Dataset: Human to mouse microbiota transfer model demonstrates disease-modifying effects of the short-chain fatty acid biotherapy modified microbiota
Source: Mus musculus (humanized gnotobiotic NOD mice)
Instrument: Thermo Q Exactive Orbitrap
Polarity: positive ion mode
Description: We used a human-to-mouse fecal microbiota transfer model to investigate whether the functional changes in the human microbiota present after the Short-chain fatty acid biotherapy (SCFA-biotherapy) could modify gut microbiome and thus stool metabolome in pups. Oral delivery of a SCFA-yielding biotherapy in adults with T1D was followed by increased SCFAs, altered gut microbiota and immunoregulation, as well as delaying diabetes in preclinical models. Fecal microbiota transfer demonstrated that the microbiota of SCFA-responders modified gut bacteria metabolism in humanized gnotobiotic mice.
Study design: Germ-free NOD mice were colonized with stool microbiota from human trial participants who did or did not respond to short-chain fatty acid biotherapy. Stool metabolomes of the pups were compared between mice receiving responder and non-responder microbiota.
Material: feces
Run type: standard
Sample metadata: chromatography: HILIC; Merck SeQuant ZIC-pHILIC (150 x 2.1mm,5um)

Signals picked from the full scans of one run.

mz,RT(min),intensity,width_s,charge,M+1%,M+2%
103.0868,2.11,2.0e5,4,-,-,-
340.3156,2.14,9.6e4,13,-,-,-
340.2942,2.17,1.3e5,11,-,-,-
140.0822,2.24,4.0e5,5,-,-,-
110.0715,2.24,3.6e5,4,-,-,-
102.0915,2.24,3.4e5,33,-,-,-
113.0711,2.24,3.3e5,6,-,-,-
117.0661,2.24,2.7e5,4,-,-,-
137.0824,2.24,2.7e5,5,-,-,-
145.0974,2.24,2.2e5,8,-,-,-
97.0762,2.24,2.0e5,4,-,-,-
123.0667,2.24,2.0e5,5,-,-,-
170.0933,2.24,1.9e5,8,-,-,-
126.0664,2.24,1.9e5,6,-,-,-
154.0979,2.24,1.9e5,4,-,-,-
100.0394,2.24,1.7e5,6,-,-,-
131.0817,2.24,1.6e5,8,-,-,-
124.0872,2.24,1.6e5,6,-,-,-
152.0821,2.24,1.6e5,9,-,-,-
138.0665,2.24,1.5e5,5,-,-,-
136.0872,2.24,1.5e5,4,-,-,-
95.0605,2.24,1.5e5,6,-,-,-
167.0933,2.24,1.5e5,5,-,-,-
156.0771,2.24,1.4e5,8,-,-,-
166.0978,2.24,1.4e5,9,-,-,-
142.0615,2.24,1.3e5,7,-,-,-
163.0982,2.24,1.2e5,7,-,-,-
143.0818,2.24,1.2e5,12,-,-,-
149.0825,2.24,1.2e5,5,-,-,-
141.0661,2.24,1.1e5,3,-,-,-
169.1084,2.24,1.1e5,7,-,-,-
195.0884,2.24,9.0e4,17,-,-,-
128.0821,2.32,2.7e5,4,-,-,-
119.0818,2.32,2.5e5,6,-,-,-
103.0868,2.33,3.0e5,5,-,-,-
340.2040,2.35,9.3e4,31,-,-,-
340.2263,2.45,1.6e5,134,-,-,-
103.0868,2.46,2.8e5,4,-,-,-
227.1393,2.53,8.9e4,31,-,-,-
103.0868,2.79,2.2e5,10,-,-,-
340.2041,2.97,9.8e4,27,-,-,-
998.2900,3.10,1.1e5,14,-,-,-
850.2516,3.12,2.7e5,15,1,81,-
343.3078,3.12,1.2e5,9,-,-,-
776.2328,3.13,4.1e5,14,1,71,63
925.2721,3.13,1.7e5,14,-,-,-
853.2488,3.13,1.3e5,14,-,-,-
999.2912,3.15,1.2e5,16,1,94,59
924.2715,3.16,1.8e5,13,-,-,-
702.2138,3.18,5.8e5,15,1,60,50
101.0711,3.18,5.6e5,3,-,-,-
140.0822,3.18,3.4e5,4,-,-,-
117.0661,3.18,2.7e5,4,-,-,-
113.0711,3.18,2.4e5,5,-,-,-
126.0665,3.18,2.3e5,4,-,-,-
128.0821,3.18,2.1e5,7,-,-,-
852.2505,3.18,1.9e5,14,-,-,-
154.0980,3.18,1.9e5,3,-,-,-
122.0721,3.18,1.8e5,7,-,-,-
114.0664,3.18,1.8e5,8,-,-,-
125.0713,3.18,1.6e5,5,-,-,-
124.0873,3.18,1.5e5,6,-,-,-
926.2693,3.18,1.4e5,13,1,74,-
131.0819,3.18,1.4e5,6,-,-,-
138.0665,3.18,1.2e5,7,-,-,-
129.0662,3.18,1.2e5,9,-,-,-
99.0554,3.18,1.2e5,14,-,-,-
115.0868,3.18,1.1e5,11,-,-,-
684.2033,3.18,1.0e5,18,-,-,-
209.1033,3.18,1.0e5,6,-,-,-
610.1850,3.20,3.6e5,15,-,-,-
103.0868,3.20,3.4e5,6,-,-,-
663.4550,3.20,2.5e5,17,-,-,-
110.0714,3.20,2.3e5,4,-,-,-
612.1829,3.20,1.7e5,15,-,-,-
779.2313,3.20,1.3e5,14,-,-,-
152.0820,3.20,1.1e5,9,-,-,-
447.3474,3.21,1.8e5,24,-,-,-
611.1858,3.23,2.4e5,13,-,-,-
261.1214,3.23,1.5e5,57,-,-,-
539.1640,3.23,1.1e5,19,-,-,-
466.1408,3.23,1.0e5,16,-,-,-
419.3158,3.28,2.0e5,23,-,-,-
628.3751,3.28,1.4e5,20,-,-,-
350.3434,3.28,1.4e5,19,-,-,-
460.2945,3.28,1.3e5,25,-,-,-
664.4589,3.28,1.2e5,18,-,-,-
504.3218,3.28,1.2e5,16,-,-,-
407.1388,3.29,4.0e5,24,-,-,-
429.3737,3.29,1.5e5,19,-,-,-
403.2334,3.31,3.6e5,21,-,-,-
300.2015,3.31,2.7e5,31,-,-,-
390.3377,3.31,1.3e5,11,-,-,-
416.2681,3.31,1.2e5,17,-,-,-
250.0867,3.32,2.2e5,26,-,-,-
373.0998,3.32,2.2e5,27,-,-,-
167.0558,3.32,1.6e5,21,-,-,-
425.2162,3.32,1.1e5,10,-,-,-
570.4590,3.32,9.9e4,17,-,-,-
408.1360,3.34,2.3e5,22,-,-,-
311.1266,3.34,1.5e5,20,-,-,-
362.2127,3.34,9.6e4,13,-,-,-
634.4541,3.34,9.6e4,13,-,-,-
484.2548,3.36,1.7e5,19,-,-,-
512.4168,3.36,1.1e5,7,-,-,-
590.4280,3.36,1.1e5,16,-,-,-
413.2667,3.36,1.1e5,13,-,-,-
366.3732,3.37,3.2e5,24,1,31,-
381.2980,3.37,2.5e5,22,-,-,-
149.0452,3.37,2.2e5,23,-,-,-
546.4014,3.37,1.7e5,19,-,-,-
376.3427,3.37,1.4e5,27,-,-,-
229.1998,3.37,9.6e4,17,-,-,-
304.2484,3.39,4.2e5,30,-,-,-
360.3245,3.39,3.0e5,28,-,-,-
526.3237,3.39,2.0e5,22,-,-,-
190.0720,3.39,1.9e5,21,-,-,-
658.3020,3.39,1.8e5,25,-,-,-
482.4059,3.39,1.8e5,25,-,-,-
309.3155,3.39,1.7e5,22,-,-,-
297.2781,3.39,1.0e5,14,-,-,-
408.3097,3.39,9.7e4,12,-,-,-
355.3688,3.40,5.6e5,26,-,-,-
361.3305,3.40,2.2e5,22,-,-,-
378.3581,3.40,2.1e5,27,-,-,-
347.3159,3.40,2.1e5,21,-,-,-
324.0755,3.40,1.1e5,15,-,-,-
331.3211,3.40,1.1e5,16,-,-,-
458.3487,3.42,1.4e5,21,-,-,-
312.3265,3.42,1.3e5,16,-,-,-
338.2724,3.42,1.1e5,15,-,-,-
372.2445,3.42,1.1e5,20,-,-,-
326.3063,3.43,9.5e4,10,-,-,-
355.3420,3.43,9.4e4,13,-,-,-
352.3220,3.45,5.4e5,30,-,-,-
438.2342,3.45,3.9e5,24,1,26,-
355.0702,3.45,1.7e5,25,-,-,-
308.2597,3.45,1.6e5,14,-,-,-
614.2144,3.45,1.2e5,14,-,-,-
702.4943,3.45,8.9e4,8,-,-,-
307.2271,3.47,5.0e5,17,-,-,-
295.2268,3.47,4.6e5,20,-,-,-
350.3260,3.47,4.0e5,25,-,-,-
313.1439,3.47,2.2e5,28,-,-,-
394.2440,3.47,1.6e5,18,-,-,-
399.2516,3.47,1.4e5,18,-,-,-
301.1416,3.47,1.3e5,12,-,-,-
404.2358,3.47,1.3e5,17,-,-,-
456.3534,3.47,1.2e5,6,-,-,-
393.2889,3.47,1.1e5,19,-,-,-
348.3115,3.47,1.1e5,15,-,-,-
299.2587,3.48,4.4e5,23,-,-,-
354.3372,3.48,3.9e5,30,-,-,-
364.3423,3.48,3.5e5,26,-,-,-
313.2378,3.48,3.5e5,20,-,-,-
503.1554,3.48,2.8e5,19,-,-,-
431.2475,3.48,2.6e5,24,-,-,-
394.3532,3.48,2.2e5,25,-,-,-
305.2491,3.48,1.8e5,31,-,-,-
370.2959,3.48,1.6e5,17,-,-,-
271.2272,3.50,5.2e5,19,-,-,-
367.2385,3.50,3.2e5,35,-,-,-
316.2851,3.50,2.8e5,32,-,-,-
335.1180,3.50,2.4e5,19,-,-,-
293.2103,3.50,1.5e5,18,-,-,-
300.2900,3.50,1.4e5,16,-,-,-
468.2443,3.50,1.1e5,13,-,-,-
203.1073,3.51,4.2e5,21,-,-,-
281.2843,3.51,4.1e5,23,-,-,-
281.0505,3.51,4.1e5,23,1,27,-
317.0904,3.51,3.4e5,25,-,-,-
322.2748,3.51,3.3e5,30,-,-,-
269.2478,3.51,2.9e5,23,-,-,-
318.2278,3.51,2.8e5,22,-,-,-
438.3791,3.51,2.7e5,37,-,-,-
283.2641,3.51,2.4e5,29,-,-,-
500.3017,3.51,1.9e5,23,-,-,-
376.3041,3.51,1.7e5,18,-,-,-
301.2014,3.51,1.7e5,18,-,-,-
413.1888,3.51,1.4e5,11,-,-,-
337.0758,3.51,1.2e5,10,-,-,-
311.2954,3.51,1.0e5,21,-,-,-
205.0865,3.53,5.2e5,30,-,-,-
267.2688,3.53,3.1e5,32,-,-,-
334.3116,3.53,2.7e5,31,-,-,-
350.3060,3.53,2.5e5,27,-,-,-
295.3000,3.53,1.8e5,19,-,-,-
353.3248,3.53,1.7e5,21,-,-,-
468.3904,3.53,1.3e5,21,-,-,-
319.2846,3.53,1.2e5,12,-,-,-
251.2008,3.53,1.2e5,7,-,-,-
333.3003,3.53,1.2e5,17,-,-,-
291.2331,3.53,1.0e5,6,-,-,-
285.2217,3.53,1.0e5,14,-,-,-
284.2959,3.54,3.8e5,27,-,-,-
311.3141,3.54,3.5e5,21,-,-,-
353.2671,3.54,2.9e5,24,-,-,-
326.2690,3.54,2.3e5,15,-,-,-
414.3220,3.54,1.9e5,25,-,-,-
437.1943,3.54,1.9e5,23,-,-,-
368.3165,3.54,1.5e5,24,-,-,-
85.1014,3.54,1.3e5,11,-,-,-
161.0965,3.56,5.9e5,29,-,-,-
253.2531,3.56,5.8e5,26,-,-,-
299.0620,3.56,5.1e5,25,-,-,-
330.2642,3.56,3.9e5,23,-,-,-
255.2323,3.56,3.9e5,25,-,-,-
263.2372,3.56,3.8e5,31,-,-,-
262.1441,3.56,3.6e5,20,-,-,-
221.1176,3.56,3.6e5,20,-,-,-
281.1386,3.56,3.1e5,33,-,-,-
264.0906,3.56,2.9e5,22,-,-,-
127.0869,3.56,2.7e5,5,-,-,-
165.0550,3.56,2.7e5,20,-,-,-
281.2489,3.56,2.3e5,30,-,-,-
269.2112,3.56,2.3e5,31,-,-,-
298.2744,3.56,2.2e5,20,-,-,-
89.0710,3.56,1.9e5,12,-,-,-
300.0625,3.56,1.8e5,16,-,-,-
322.2944,3.56,1.4e5,21,-,-,-
303.2328,3.56,1.3e5,9,-,-,-
312.2175,3.56,1.2e5,11,-,-,-
235.1189,3.56,1.2e5,4,-,-,-
332.1411,3.56,1.1e5,16,-,-,-
332.2794,3.57,5.6e5,25,-,-,-
441.2090,3.57,3.7e5,23,1,32,-
319.1872,3.57,3.1e5,23,-,-,-
290.1605,3.57,2.8e5,23,-,-,-
329.0056,3.57,2.6e5,24,-,-,-
407.1618,3.57,2.3e5,14,-,-,-
321.2423,3.57,1.8e5,24,-,-,-
142.1229,3.57,1.8e5,7,-,-,-
326.3061,3.57,1.4e5,8,-,-,-
287.2377,3.57,1.3e5,16,-,-,-
316.0940,3.59,5.4e5,24,-,-,-
368.2268,3.59,5.3e5,22,-,-,-
395.1601,3.59,3.1e5,24,-,-,-
437.3741,3.59,3.1e5,33,-,-,-
327.0086,3.59,2.8e5,24,-,-,-
457.2388,3.59,2.5e5,25,-,-,-
350.1811,3.59,2.1e5,18,-,-,-
360.1813,3.59,2.1e5,28,-,-,-
336.3104,3.59,1.9e5,17,-,-,-
460.2541,3.59,1.6e5,20,-,-,-
502.3752,3.59,1.4e5,25,-,-,-
464.1922,3.59,1.3e5,7,-,-,-
268.1760,3.59,9.8e4,9,-,-,-
309.1376,3.61,3.8e5,18,-,-,-
294.2067,3.61,2.8e5,28,-,-,-
297.2908,3.61,2.7e5,22,-,-,-
272.2588,3.61,2.3e5,37,-,-,-
354.2654,3.61,1.7e5,12,-,-,-
323.2216,3.61,1.5e5,10,-,-,-
386.2544,3.61,1.4e5,7,-,-,-
412.1864,3.62,4.1e5,25,-,-,-
227.1998,3.62,3.8e5,30,-,-,-
291.1079,3.62,3.6e5,14,-,-,-
239.2374,3.62,3.3e5,23,-,-,-
311.1646,3.62,2.8e5,33,-,-,-
241.2166,3.62,2.6e5,23,-,-,-
366.2844,3.62,2.6e5,20,-,-,-
183.0656,3.62,2.6e5,14,-,-,-
261.2218,3.62,2.5e5,26,-,-,-
408.1574,3.62,2.4e5,20,-,-,-
555.3180,3.62,1.8e5,18,-,-,-
305.1717,3.62,1.7e5,9,-,-,-
346.2589,3.62,1.6e5,24,-,-,-
157.0498,3.62,1.5e5,5,-,-,-
382.2968,3.62,1.5e5,22,-,-,-
257.2114,3.62,1.4e5,9,-,-,-
226.0624,3.62,1.4e5,6,-,-,-
306.2823,3.62,1.2e5,13,-,-,-
266.2595,3.62,1.1e5,6,-,-,-
278.2692,3.64,3.7e5,20,-,-,-
277.2183,3.64,3.5e5,25,-,-,-
135.0811,3.64,3.2e5,27,-,-,-
261.2429,3.64,3.1e5,28,-,-,-
377.1503,3.64,3.1e5,28,-,-,-
290.1969,3.64,3.1e5,27,-,-,-
394.1484,3.64,2.5e5,16,-,-,-
343.1544,3.64,2.3e5,32,-,-,-
311.1845,3.64,1.9e5,22,-,-,-
319.2269,3.64,1.8e5,18,-,-,-
264.2428,3.64,1.5e5,14,-,-,-
358.2593,3.64,1.4e5,8,-,-,-
404.2328,3.64,1.3e5,9,-,-,-
294.1550,3.65,4.5e5,18,-,-,-
143.0706,3.65,3.5e5,31,-,-,-
320.2432,3.65,3.3e5,21,-,-,-
273.1700,3.65,2.9e5,24,-,-,-
278.1841,3.65,1.9e5,19,-,-,-
250.2165,3.65,1.9e5,8,-,-,-
254.2478,3.65,1.9e5,29,-,-,-
205.1439,3.65,1.8e5,16,-,-,-
324.2905,3.65,1.7e5,19,-,-,-
333.2826,3.65,1.5e5,11,-,-,-
285.1311,3.65,1.5e5,8,-,-,-
243.1955,3.65,1.4e5,17,-,-,-
157.0862,3.65,1.4e5,11,-,-,-
343.3063,3.65,1.4e5,7,-,-,-
256.2639,3.67,5.8e5,27,-,-,-
172.1161,3.67,4.7e5,33,-,-,-
253.1803,3.67,4.6e5,32,-,-,-
536.2131,3.67,3.3e5,25,1,36,-
284.2225,3.67,3.2e5,24,-,-,-
239.2011,3.67,2.0e5,22,-,-,-
223.0526,3.67,1.7e5,24,-,-,-
297.2614,3.67,1.5e5,7,-,-,-
267.1595,3.67,1.4e5,13,-,-,-
107.0856,3.68,4.3e5,26,-,-,-
207.0320,3.68,3.4e5,27,-,-,-
249.0599,3.68,3.1e5,23,-,-,-
202.0869,3.68,3.0e5,21,-,-,-
111.0555,3.68,2.0e5,23,-,-,-
174.0555,3.68,1.6e5,20,-,-,-
225.0437,3.70,5.1e5,28,-,-,-
253.2166,3.70,4.3e5,25,-,-,-
265.1557,3.70,3.8e5,18,-,-,-
241.0747,3.70,2.6e5,15,-,-,-
376.1375,3.70,1.8e5,21,-,-,-
243.1230,3.70,1.7e5,19,-,-,-
679.4517,3.70,1.4e5,23,-,-,-
287.2221,3.70,1.4e5,27,-,-,-
316.2311,3.70,1.4e5,4,-,-,-
268.2273,3.70,1.4e5,6,-,-,-
249.1700,3.72,5.3e5,21,-,-,-
226.2168,3.72,5.2e5,18,-,-,-
209.1541,3.72,4.3e5,37,-,-,-
296.2587,3.72,4.3e5,29,-,-,-
235.1697,3.72,4.1e5,21,-,-,-
276.2323,3.72,3.9e5,33,-,-,-
288.1811,3.72,3.3e5,17,-,-,-
228.2325,3.72,2.9e5,34,-,-,-
286.2017,3.72,2.5e5,28,-,-,-
97.0649,3.72,2.2e5,20,-,-,-
225.1967,3.72,1.7e5,21,-,-,-
397.2012,3.72,1.6e5,6,-,-,-
135.1118,3.72,1.4e5,8,-,-,-
237.1854,3.73,5.4e5,27,-,-,-
199.1698,3.73,4.7e5,48,-,-,-
289.2569,3.73,3.0e5,26,-,-,-
267.1958,3.73,2.8e5,18,-,-,-
234.1783,3.73,2.7e5,12,-,-,-
442.3379,3.73,2.6e5,19,-,-,-
201.1644,3.73,2.2e5,22,-,-,-
213.1855,3.73,2.2e5,23,-,-,-
211.2062,3.73,2.2e5,22,-,-,-
386.2541,3.73,2.2e5,8,-,-,-
203.0918,3.73,2.1e5,14,-,-,-
255.1959,3.73,2.1e5,22,-,-,-
389.1505,3.73,2.0e5,27,-,-,-
260.1497,3.73,1.9e5,20,-,-,-
93.0700,3.73,1.6e5,5,-,-,-
88.5633,3.73,1.4e5,7,-,-,-
257.1752,3.73,1.4e5,7,-,-,-
294.2429,3.75,5.0e5,32,-,-,-
413.1599,3.75,4.5e5,31,-,-,-
225.2218,3.75,4.4e5,22,-,-,-
300.1810,3.75,3.2e5,26,-,-,-
330.2280,3.75,3.1e5,26,-,-,-
219.1959,3.75,2.5e5,19,-,-,-
263.0565,3.75,2.2e5,16,-,-,-
432.1420,3.75,2.1e5,21,-,-,-
381.1336,3.75,1.9e5,37,-,-,-
364.2854,3.75,1.8e5,8,-,-,-
312.2538,3.75,1.7e5,26,-,-,-
297.2054,3.75,1.6e5,18,-,-,-
318.1913,3.75,1.6e5,26,-,-,-
310.2221,3.75,1.4e5,9,-,-,-
125.0963,3.76,4.6e5,23,-,-,-
195.1022,3.76,4.1e5,41,-,-,-
213.1490,3.76,3.8e5,22,-,-,-
119.0818,3.76,3.5e5,22,-,-,-
270.2071,3.76,2.6e5,18,-,-,-
139.1120,3.76,2.5e5,30,-,-,-
332.2073,3.76,2.5e5,25,-,-,-
241.1802,3.76,2.3e5,23,-,-,-
266.2331,3.76,2.3e5,16,-,-,-
251.2021,3.76,1.9e5,7,-,-,-
231.1343,3.76,1.8e5,15,-,-,-
161.1328,3.76,1.6e5,15,-,-,-
331.7559,3.76,1.5e5,9,-,-,-
241.1073,3.76,1.4e5,9,-,-,-
195.1386,3.78,3.7e5,21,-,-,-
261.1814,3.78,3.6e5,20,-,-,-
157.1227,3.78,3.2e5,29,-,-,-
239.1641,3.78,2.9e5,29,-,-,-
293.1943,3.78,2.1e5,29,-,-,-
544.2202,3.78,1.9e5,8,-,-,-
314.1606,3.78,1.7e5,14,-,-,-
153.1341,3.78,1.6e5,7,-,-,-
291.2000,3.78,1.3e5,18,-,-,-
408.0930,3.79,5.3e5,48,-,-,-
257.1023,3.79,5.0e5,16,-,-,-
269.1750,3.79,3.6e5,28,-,-,-
92.2824,3.79,3.5e5,22,-,-,-
369.1725,3.79,3.5e5,16,-,-,-
376.1759,3.79,3.1e5,25,-,-,-
302.1967,3.79,2.8e5,26,-,-,-
428.1537,3.79,2.7e5,23,-,-,-
